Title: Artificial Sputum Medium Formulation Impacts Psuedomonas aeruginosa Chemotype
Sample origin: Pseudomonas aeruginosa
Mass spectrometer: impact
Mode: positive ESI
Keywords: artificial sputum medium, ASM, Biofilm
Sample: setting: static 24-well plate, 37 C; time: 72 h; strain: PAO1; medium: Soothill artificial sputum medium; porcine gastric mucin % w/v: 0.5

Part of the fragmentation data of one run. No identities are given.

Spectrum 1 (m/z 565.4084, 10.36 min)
[288.1965,10000]
[565.4075,7139]
[286.1811,5273]
[260.1639,4761]
[284.1666,2761]
[563.4305,2510]
[312.1225,2225]
[310.3099,1934]
[282.2784,1917]
[532.4158,1816]
[289.1953,1255]
[272.2024,1213]
[287.1835,1155]
[258.1687,1146]
[264.2691,1029]
[285.1676,996]
[95.0860,988]
[406.3090,979]
[309.3266,970]
[520.4187,929]
[302.1735,870]
[283.2815,853]
[522.3229,828]
[271.1935,820]
[523.9028,820]
[325.2008,812]
[405.3024,795]
[327.3448,703]

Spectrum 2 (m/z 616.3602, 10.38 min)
[312.1219,10000]
[334.1041,7988]
[616.3613,1511]
[313.1268,1411]
[335.1093,1230]

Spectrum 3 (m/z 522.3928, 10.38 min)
[240.1373,10000]
[260.1642,9629]
[242.1535,4478]
[241.1398,1981]
[261.1664,1729]
[258.1492,1426]
[268.1705,1274]
[520.4247,1068]
[520.2712,984]
[266.1554,858]
[506.4358,782]
[504.4209,778]
[259.1511,728]
[243.1557,681]
[183.0666,643]
[270.1847,563]
[184.0762,488]
[384.3058,471]
[228.1922,412]

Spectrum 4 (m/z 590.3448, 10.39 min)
[312.1219,10000]
[590.3441,2104]
[313.1245,1985]
[334.1034,833]
[312.1932,475]
[188.0693,465]
[548.3388,464]
[310.3068,414]

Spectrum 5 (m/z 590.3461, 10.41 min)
[312.1221,10000]
[590.3467,2561]
[264.2670,1747]
[312.1963,1497]
[313.1240,1411]
[334.1059,1073]
[175.0611,960]
[548.3372,701]
[310.3093,686]
[260.1635,567]

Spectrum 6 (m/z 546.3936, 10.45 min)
[260.1631,10000]
[268.1684,3374]
[261.1665,2024]
[269.1714,641]
[284.1658,539]

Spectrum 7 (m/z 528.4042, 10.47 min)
[260.1637,10000]
[242.1534,3870]
[370.2718,3169]
[244.1675,2571]
[272.1623,2491]
[243.1544,1516]
[386.2657,1481]
[526.4480,1293]
[526.4155,1213]
[261.1644,1148]
[159.0657,1119]
[528.4016,1076]
[387.2789,996]
[270.1836,960]
[228.1963,924]
[371.2736,671]
[497.3799,664]
[340.2577,614]
[160.0677,549]
[172.0748,527]
[186.1523,505]
[242.2130,505]
[342.2878,484]
[214.1236,469]
[200.1078,448]
[284.2005,433]

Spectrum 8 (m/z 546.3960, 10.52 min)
[260.1638,10000]
[266.1534,5527]
[268.1703,4875]
[244.1684,2585]
[261.1666,1638]
[197.0833,967]
[119.0891,786]
[262.1716,786]
[284.1629,757]
[546.3932,699]
[269.1692,641]
[198.0921,623]
[123.0872,594]
[264.2657,555]
[170.1319,536]
[146.0591,479]
[81.0727,450]
[133.0754,450]
[186.0939,450]
[340.2514,450]
[271.0839,441]
[280.1317,431]
[111.0799,421]
[245.1808,421]
[263.1667,421]
[307.2579,412]
[459.4078,402]

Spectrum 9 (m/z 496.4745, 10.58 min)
[242.1535,10000]
[260.1646,1788]
[354.3368,1761]
[228.1934,1472]
[243.1567,881]
[159.0663,790]
[496.4720,740]
[355.3361,646]
[229.2001,509]
[154.1572,462]
[240.1335,419]

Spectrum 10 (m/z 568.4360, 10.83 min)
[264.2671,10000]
[286.1797,7251]
[260.1648,2448]
[282.2794,2174]
[304.1911,1973]
[288.1968,1897]
[265.2724,1777]
[287.1838,1053]
[568.4426,934]
[284.1654,858]
[566.4549,814]
[283.2804,671]
[272.2040,560]
[284.2881,546]
[261.1679,512]
[274.1805,474]
[548.5446,445]
[530.5348,407]
[534.4354,407]

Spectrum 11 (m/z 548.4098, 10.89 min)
[284.1639,10000]
[260.1626,6758]
[268.1695,5327]
[270.1844,3538]
[288.1980,3518]
[261.1667,3259]
[285.1684,2605]
[286.1785,1650]
[298.3602,1451]
[393.4113,1312]
[269.1802,1232]
[405.2145,1193]
[548.4147,1113]
[298.3418,1053]
[429.3411,934]
[171.1150,914]
[265.2751,914]
[546.4111,914]
[181.0517,895]
[546.4545,895]
[147.0600,855]
[198.0913,855]
[377.1793,835]
[529.8876,835]
[319.2673,815]
[434.3535,815]
[165.0879,795]
[266.1505,795]

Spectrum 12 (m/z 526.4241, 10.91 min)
[270.1844,10000]
[271.1888,1680]
[526.4239,1543]
[268.1715,1120]
[269.1735,682]
[272.1927,493]
[260.1637,460]

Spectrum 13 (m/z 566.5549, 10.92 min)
[264.2681,10000]
[286.1791,6113]
[282.2780,3647]
[265.2721,2629]
[310.3101,2336]
[288.1941,1780]
[260.1625,1692]
[287.1843,1089]
[252.2675,1043]
[304.1898,1011]
[548.5385,992]
[272.2019,969]
[283.2818,765]
[313.1826,556]
[531.5368,552]
[299.3040,533]
[302.1775,519]
[327.3336,505]
[292.3007,482]
[525.8972,473]
[284.2919,454]
[93.0694,445]
[305.1958,413]
[311.3119,403]

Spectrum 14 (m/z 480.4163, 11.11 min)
[480.4201,10000]
[478.4075,634]
[244.1652,488]
[174.0877,397]
[270.2938,296]
[224.1646,287]
[123.1205,255]
[293.1676,233]
[187.0939,223]
[309.0986,219]
[245.1732,210]
[307.1533,210]
[200.1437,205]
[253.0726,196]
[269.0943,191]
[478.2785,191]
[138.1255,182]
[338.1983,182]

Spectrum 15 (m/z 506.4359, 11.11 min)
[506.4359,10000]
[270.1826,2281]
[264.2670,1318]
[260.1672,688]
[504.4180,589]
[184.0773,578]
[224.1608,479]
[127.0803,461]
[113.0631,303]
[182.1931,292]
[209.0769,292]
[504.3688,286]
[451.3419,280]
[290.2180,251]
[96.0168,239]
[248.1577,239]
[347.2211,233]
[130.1567,228]
[449.2636,228]

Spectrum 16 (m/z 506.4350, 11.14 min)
[506.4350,10000]
[270.1870,1267]
[272.2009,884]
[260.1638,562]
[504.4260,547]
[264.2704,482]
[254.2495,323]
[251.1225,288]
[243.1735,273]
[284.1960,268]
[185.0775,263]
[435.3185,263]
[193.0801,258]
[123.0419,249]
[242.1112,249]
[271.1844,249]
[462.4633,229]
[168.0379,214]
[192.0770,214]
[213.1345,214]
[287.1603,204]
[449.2575,199]
[109.0634,189]

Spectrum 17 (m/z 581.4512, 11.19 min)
[301.2117,10000]
[302.2154,1982]
[581.4510,1547]
[288.1930,1029]
[303.2212,502]

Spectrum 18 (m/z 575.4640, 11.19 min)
[575.4623,10000]
[294.1822,2935]
[319.2210,1716]
[279.2265,1188]
[296.1965,1165]
[255.1161,665]
[260.1657,665]
[161.1296,603]
[573.4283,478]
[283.2616,472]
[135.0781,455]
[153.0993,449]
[573.4661,398]
[151.1492,358]
[172.0753,358]
[198.0927,347]
[268.1700,324]
[243.2130,313]
[131.0884,307]
[141.0921,284]
[286.1788,284]
[387.2393,284]
[196.0838,279]
[255.2327,279]
[295.1888,279]
[162.0889,273]
[297.1367,273]
[312.1942,273]

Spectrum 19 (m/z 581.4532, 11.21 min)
[301.2123,10000]
[302.2157,1940]
[581.4538,1094]

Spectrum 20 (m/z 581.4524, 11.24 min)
[301.2122,10000]
[302.2158,1868]
[581.4548,1403]
[303.2229,405]
[288.1950,404]

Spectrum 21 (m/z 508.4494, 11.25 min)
[508.4507,10000]
[506.4327,2213]
[272.2006,806]
[273.2040,388]
[271.1901,341]
[270.1851,278]
[264.2679,205]
[173.0786,192]
[265.0978,168]
[194.1071,129]
[248.1646,121]
[298.2780,121]
[265.2766,113]
[277.1431,113]
[474.4667,113]
[325.2379,108]
[258.1490,105]
[291.2318,105]
[478.3839,105]
[265.1411,102]
[366.2912,102]
[262.1478,100]

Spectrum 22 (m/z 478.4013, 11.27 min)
[478.4016,10000]
[244.1683,1917]
[270.1836,513]
[476.3915,413]
[245.1723,176]
[122.0845,146]
[242.1520,140]
[69.0692,116]
[153.1658,114]
[356.9299,104]
[111.0049,102]
[159.0669,100]
[251.1271,100]
[113.0594,96]
[137.0560,96]
[209.0600,94]
[171.0570,92]
[238.2536,88]
[86.0599,84]
[149.0246,82]
[419.3421,82]
[234.1476,80]
[277.1768,80]
[307.1107,80]
[138.0551,78]

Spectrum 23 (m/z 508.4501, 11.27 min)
[508.4492,10000]
[506.4347,2825]
[272.2006,1735]
[270.1841,270]
[195.1367,218]
[506.3391,209]
[273.2018,203]
[80.0226,180]
[477.3957,169]
[447.2090,163]
[168.0842,151]
[206.0257,151]
[246.1620,151]
[119.0850,148]
[410.3191,142]
[272.2687,139]
[221.1509,134]
[272.1543,134]
[395.3175,131]
[97.0994,128]
[349.2006,128]
[447.3070,125]
[179.0695,122]
[245.1159,122]
[247.1290,119]
[269.0544,119]
[186.0915,116]
[271.1885,113]

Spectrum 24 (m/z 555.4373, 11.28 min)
[288.1939,10000]
[289.1974,2144]
[273.1825,2017]
[260.1631,1354]
[301.2119,1313]
[261.1661,1301]
[555.4352,970]
[302.2170,779]
[274.1834,587]
[195.1017,546]
[286.2025,540]
[237.1144,505]
[300.2198,482]
[270.1799,476]
[316.2273,476]
[159.0716,459]
[286.1820,418]
[553.3032,413]
[287.2033,407]

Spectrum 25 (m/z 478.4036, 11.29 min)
[478.4035,10000]
[244.1688,2161]
[245.1714,533]
[270.1818,206]
[476.3844,194]
[81.0691,172]
[159.0668,155]
[327.2484,116]
[95.0860,108]
[242.1494,96]

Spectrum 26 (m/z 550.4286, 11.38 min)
[286.1802,10000]
[288.1977,5740]
[270.1853,2716]
[268.1680,1746]
[287.1859,1677]
[550.4341,721]
[269.1728,692]
[289.1971,680]
[284.1465,617]
[260.1635,571]
[296.2037,565]
[313.1840,525]
[289.0839,496]
[287.1600,490]
[161.1394,421]

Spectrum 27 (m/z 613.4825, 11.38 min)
[613.4860,10000]
[319.2250,4480]
[333.2388,3999]
[529.8928,2847]
[530.8926,1471]
[320.2279,1443]
[547.8971,1414]
[334.2463,1154]
[611.4688,1038]
[549.9034,875]
[137.0576,827]
[344.9411,807]
[260.1687,798]
[209.0815,760]
[293.1776,606]
[331.2266,577]
[531.8858,538]
[355.9246,519]
[307.2755,510]
[316.3798,500]
[300.9131,481]
[205.1197,452]
[341.1683,452]
[369.2610,452]
[123.0423,423]
[276.1729,423]
[332.2329,423]
[343.9305,404]

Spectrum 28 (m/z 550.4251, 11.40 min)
[288.1956,10000]
[286.1808,2654]
[268.1684,1902]
[289.1986,1332]
[270.1854,1166]
[260.1639,981]
[287.1873,800]

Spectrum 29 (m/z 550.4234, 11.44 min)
[288.1939,10000]
[286.1793,5532]
[260.1655,3516]
[270.1839,2239]
[268.1687,1709]
[289.1966,1647]
[287.1825,1544]
[550.4218,775]

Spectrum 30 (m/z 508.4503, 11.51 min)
[508.4500,10000]
[506.4308,1718]
[272.1967,989]
[223.0986,276]
[298.2722,265]
[137.0302,232]
[109.1007,227]
[307.1577,227]
[273.2074,222]
[254.1499,216]
[369.1887,216]
[354.3151,211]
[447.3026,211]
[212.2271,205]
[228.1974,205]
[435.8594,205]

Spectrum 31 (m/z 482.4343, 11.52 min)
[482.4341,10000]
[480.4170,1359]
[272.1960,1219]
[244.1694,1169]
[338.3116,587]
[179.0715,385]
[179.0546,341]
[239.0534,303]
[64.9801,272]
[125.0562,259]
[173.1325,259]
[212.1974,246]
[219.1260,246]
[243.1626,246]
[355.2480,246]
[377.2306,240]

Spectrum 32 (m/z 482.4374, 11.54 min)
[482.4341,10000]
[272.1996,1107]
[480.4178,963]
[244.1653,707]
[223.0977,345]
[270.1907,309]
[421.2281,247]
[235.0910,243]
[345.0008,230]
[480.5497,226]
[193.0821,210]
[243.1436,210]
[209.0812,202]
[125.0211,193]
[187.0938,177]
[216.0659,164]
[138.0611,156]
[301.1456,156]

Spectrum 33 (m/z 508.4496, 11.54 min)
[508.4503,10000]
[506.4393,1320]
[272.1981,750]
[270.1852,544]
[273.2061,544]
[506.3524,396]
[136.0462,375]
[505.8778,280]
[123.0400,269]
[297.1401,238]
[83.0864,232]
[291.1248,232]
[107.0472,227]
[209.0808,222]
[235.1299,222]
[277.1407,222]
[489.2578,217]
[238.1105,201]
[305.1012,201]
[338.1745,201]

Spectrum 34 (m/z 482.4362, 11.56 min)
[482.4349,10000]
[480.4166,1846]
[272.2016,1755]
[244.1669,1364]
[251.1246,335]
[159.0655,330]
[123.0418,326]
[179.0712,321]
[270.1794,227]
[274.1974,222]
[480.5265,222]
[293.1699,217]
[212.2319,212]
[297.1297,212]
[273.1819,208]
[278.1376,208]
[335.1852,208]
[453.1892,198]
[218.1277,189]
[321.1683,189]
[181.0771,184]
[227.1763,184]
[205.1208,179]

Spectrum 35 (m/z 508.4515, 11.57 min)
[508.4498,10000]
[506.4344,1530]
[272.1966,992]
[270.1868,450]
[298.2719,358]
[271.1766,303]
[273.2003,303]
[279.1915,266]
[265.1109,253]
[126.0884,220]
[207.1029,211]
[307.1448,211]
[449.2367,211]
[221.1164,207]
[218.1511,197]
[107.0828,193]
[184.0741,184]
[419.2398,175]

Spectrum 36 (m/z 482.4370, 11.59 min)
[482.4367,10000]
[480.4175,1788]
[244.1715,1577]
[272.2010,1031]
[273.2060,731]
[270.1825,542]
[245.1685,366]
[349.2063,348]
[85.1021,313]
[271.1873,308]
[172.0721,247]
[269.1770,238]
[125.0217,229]
[138.0649,216]
[314.1745,207]
[160.0794,203]
[91.0553,194]
[123.0389,194]
[219.0942,194]
[222.1885,194]
[234.1489,194]
[235.0961,194]
[295.1877,189]
[137.0587,185]
[185.0844,185]
[213.0751,176]
[221.0773,176]
[210.1826,167]

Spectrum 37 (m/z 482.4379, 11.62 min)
[482.4368,10000]
[244.1702,2130]
[480.4227,1501]
[270.1836,523]
[272.1998,413]
[314.1751,287]
[123.0413,270]
[245.1770,253]
[242.1544,219]
[397.3135,198]
[122.0349,190]
[268.0915,190]
[273.2069,177]
[235.1259,169]
[480.3787,164]
[125.0235,160]
[191.0735,160]
[246.1709,160]

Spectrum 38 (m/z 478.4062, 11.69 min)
[478.4057,10000]
[270.1889,715]
[252.0476,547]
[244.1680,479]
[272.1992,392]
[166.0946,311]
[269.1404,311]
[296.9155,305]
[155.1034,298]
[265.1086,298]
[337.1512,286]
[363.2494,286]
[109.0995,274]
[476.3051,274]
[389.2912,267]
[226.1285,261]
[255.1227,261]
[294.1357,261]
[111.0832,236]
[419.1981,236]
[420.2176,236]
[420.2465,236]

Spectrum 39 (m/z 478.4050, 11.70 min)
[478.4037,10000]
[244.1663,546]
[159.0811,503]
[242.1501,481]
[121.0629,431]
[269.1301,395]
[115.0776,374]
[235.1277,359]
[301.1514,352]
[215.1273,338]
[182.1978,331]
[309.1737,331]
[329.1662,331]
[251.1284,323]
[395.2311,316]
[216.1240,309]
[476.3288,309]
[250.1114,302]
[262.1919,302]
[268.1678,294]
[307.1039,294]
[205.1187,287]
[131.9466,280]
[257.1870,280]
[339.2447,280]
[135.0791,273]
[284.2020,273]
[356.9313,273]

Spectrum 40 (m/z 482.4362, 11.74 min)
[482.4358,10000]
[244.1719,1124]
[480.4196,1107]
[272.1999,776]
[271.1921,358]
[245.1727,353]
[235.1290,349]
[273.2057,336]
[393.2126,276]
[228.1959,215]
[479.4406,211]
[164.0824,177]
[239.1308,177]
[479.4127,177]
[181.0821,172]
[242.1634,172]
[293.1760,172]
[340.3247,172]
[243.1615,168]

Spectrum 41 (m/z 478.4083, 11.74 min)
[478.4047,10000]
[244.1712,1350]
[242.1548,683]
[270.1871,643]
[366.2776,458]
[197.0816,442]
[123.0493,434]
[333.2577,434]
[251.1582,410]
[188.0690,378]
[255.9084,378]
[326.1741,378]
[186.0902,362]
[193.0438,346]
[179.1064,338]
[252.0550,338]
[328.9007,330]
[354.2778,330]
[183.0661,313]
[198.0848,313]
[223.0903,313]
[295.1498,313]
[181.0838,305]

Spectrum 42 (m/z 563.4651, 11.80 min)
[563.4639,10000]
[561.4489,768]
[447.3929,638]
[293.1696,621]
[561.4241,612]
[172.0734,587]
[85.1019,552]
[561.3843,500]
[525.8948,466]
[526.8979,457]
[222.0842,440]
[529.8944,423]
[180.0530,414]
[211.0889,414]
[438.2726,414]
[546.5305,414]
[284.3019,406]
[207.0646,397]
[253.1048,397]
[270.1866,388]
[299.3007,388]
[277.1039,380]
[379.3038,380]
[123.1134,362]
[327.3396,362]
[419.1979,362]
[525.8715,362]
[268.1676,354]

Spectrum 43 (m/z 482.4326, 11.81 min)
[482.4331,10000]
[244.1708,1298]
[272.1989,1002]
[480.4188,975]
[237.1074,470]
[123.0417,353]
[270.1823,313]
[267.1137,300]
[159.0691,248]
[123.0052,213]
[196.0995,209]
[271.1794,205]
[296.0909,200]
[450.2452,191]
[295.1544,187]
[181.1616,179]
[273.2050,179]
[351.1688,179]
[352.1815,174]
[141.0494,165]
[282.1004,165]
[393.2208,165]
[462.4156,165]

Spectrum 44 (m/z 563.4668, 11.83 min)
[563.4639,10000]
[561.3970,1192]
[561.4755,781]
[269.1764,527]
[525.8997,517]
[116.0724,506]
[133.1005,485]
[361.2713,485]
[271.1866,475]
[181.0854,464]
[272.1550,464]
[297.2353,464]
[184.0742,453]
[193.0867,453]
[301.9109,443]
[336.1830,443]
[342.1619,443]
[543.3819,443]
[257.0974,422]
[264.2708,422]
[283.2868,422]
[317.1406,422]
[95.0859,411]
[249.1084,411]
[253.1198,401]

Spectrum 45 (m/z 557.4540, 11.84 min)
[301.2126,10000]
[302.2173,2219]
[557.4542,1126]
[303.2179,459]

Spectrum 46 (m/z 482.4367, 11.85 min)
[482.4352,10000]
[480.4219,2141]
[244.1698,975]
[237.1056,555]
[272.2007,507]
[325.1581,468]
[193.0838,436]
[245.1711,436]
[273.1979,392]
[379.2130,354]
[293.1352,300]
[479.7085,294]
[295.1544,278]
[150.0979,251]
[367.1848,245]
[365.2299,240]

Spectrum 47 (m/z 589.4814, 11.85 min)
[589.4799,10000]
[530.8973,1820]
[331.2220,1514]
[587.4664,1140]
[528.8940,1035]
[333.2378,1016]
[529.8940,699]
[587.5229,671]
[104.1096,661]
[300.8993,469]
[351.1431,469]
[153.0515,441]
[441.2487,421]
[253.0700,412]
[469.3959,412]
[219.1290,402]
[329.1516,383]
[183.0592,374]
[329.2802,374]
[350.1971,374]
[242.1998,364]
[332.2609,364]
[531.8809,364]

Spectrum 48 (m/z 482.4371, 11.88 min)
[482.4370,10000]
[244.1717,1847]
[480.4216,1830]
[253.1062,714]
[85.0296,627]
[295.1071,488]
[165.0546,479]
[270.1909,462]
[272.1992,462]
[342.1190,418]
[235.1257,374]
[340.3276,374]
[273.2011,340]

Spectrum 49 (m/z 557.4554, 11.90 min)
[301.2130,10000]
[302.2193,1394]
[557.4597,1238]
[233.1163,404]

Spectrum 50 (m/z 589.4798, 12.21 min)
[589.4756,10000]
[333.2390,2930]
[529.8900,1342]
[334.2399,1047]
[587.5405,682]
[104.0722,635]
[331.1523,635]
[249.0726,612]
[336.1215,600]
[237.0687,576]
[319.9100,565]
[529.3494,553]
[253.1088,518]
[382.3297,506]
[530.8934,506]
[291.1612,482]
[321.1644,471]
[347.2580,471]
[429.8610,471]
[433.2957,459]

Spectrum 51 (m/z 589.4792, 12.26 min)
[589.4808,10000]
[123.0437,1265]
[529.8876,1105]
[587.5537,999]
[318.9177,839]
[333.2428,680]
[300.9094,670]
[399.1995,670]
[95.0476,574]
[330.1582,542]
[70.0650,531]
[101.0722,510]
[547.9117,500]
[197.0760,478]
[307.1819,478]
[557.2955,468]
[179.0642,446]
[188.1036,446]
[418.3007,436]
[276.9131,425]
[260.1648,414]
[355.9393,414]
